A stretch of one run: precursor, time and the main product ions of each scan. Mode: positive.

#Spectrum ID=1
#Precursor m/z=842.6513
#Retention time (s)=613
   Ion m/z  Intensity
   109.099         91
   184.071        999
   185.079        130
   264.267        109
   426.463         93
   481.889         97
   655.564        240
   656.560        143
   657.573        160
   842.658        123
$$$$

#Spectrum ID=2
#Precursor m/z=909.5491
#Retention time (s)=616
   Ion m/z  Intensity
   283.018        999
   307.920        135
   341.303        215
   487.595        149
   593.329        132
   629.544        172
   630.549        149
   649.506        192
   651.531        223
   780.650        139
$$$$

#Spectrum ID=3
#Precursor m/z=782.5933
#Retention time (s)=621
   Ion m/z  Intensity
   138.049         75
   146.979         75
   184.073        999
   185.073        123
   361.270        100
   366.996        104
   449.739         72
   577.477         83
   641.578        100
   690.450         71
$$$$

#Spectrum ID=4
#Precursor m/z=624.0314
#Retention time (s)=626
   Ion m/z  Intensity
   477.990         53
   540.005        138
   558.014         45
   622.030        999
$$$$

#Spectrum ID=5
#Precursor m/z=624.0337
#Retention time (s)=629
   Ion m/z  Intensity
   393.970         44
   477.989         46
   540.007        114
   558.014         42
   622.028        999
$$$$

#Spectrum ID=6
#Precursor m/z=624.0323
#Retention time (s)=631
   Ion m/z  Intensity
   477.988         52
   540.005        128
   558.013         47
   622.029        999
$$$$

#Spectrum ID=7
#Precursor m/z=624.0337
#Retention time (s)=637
   Ion m/z  Intensity
   477.994         50
   540.007        127
   558.016         42
   622.029        999
$$$$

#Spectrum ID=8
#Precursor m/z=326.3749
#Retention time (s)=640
   Ion m/z  Intensity
   122.950        106
   131.003        190
   185.219         97
   186.220        224
   188.934        101
   220.966        118
   229.928         97
   269.103         89
   282.274        113
   326.375        999
$$$$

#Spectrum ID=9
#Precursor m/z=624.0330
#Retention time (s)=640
   Ion m/z  Intensity
   393.970         44
   477.990         54
   540.005        127
   558.018         46
   622.028        999
$$$$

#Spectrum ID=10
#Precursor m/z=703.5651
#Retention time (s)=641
   Ion m/z  Intensity
   184.072        999
   185.068        148
   186.075        124
   282.274        133
   310.958        189
   313.280        140
   339.288        368
   340.288        249
   341.299        176
   564.528        142
$$$$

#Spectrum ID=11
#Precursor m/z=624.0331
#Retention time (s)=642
   Ion m/z  Intensity
   477.990         45
   540.006        128
   558.014         43
   622.029        999
$$$$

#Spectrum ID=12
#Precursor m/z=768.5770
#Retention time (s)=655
   Ion m/z  Intensity
   126.051        140
   184.072        999
   195.004        199
   204.084        152
   264.267        216
   457.210        157
   627.530        189
   628.531        141
   709.512        310
   768.587        258
$$$$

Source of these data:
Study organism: Mus musculus
Mass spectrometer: maXis
Study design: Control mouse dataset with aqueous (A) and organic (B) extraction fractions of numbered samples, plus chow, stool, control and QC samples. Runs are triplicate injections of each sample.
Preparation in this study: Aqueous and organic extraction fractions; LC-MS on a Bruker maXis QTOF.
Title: Mouse dataset
Keywords: Mouse
Accession: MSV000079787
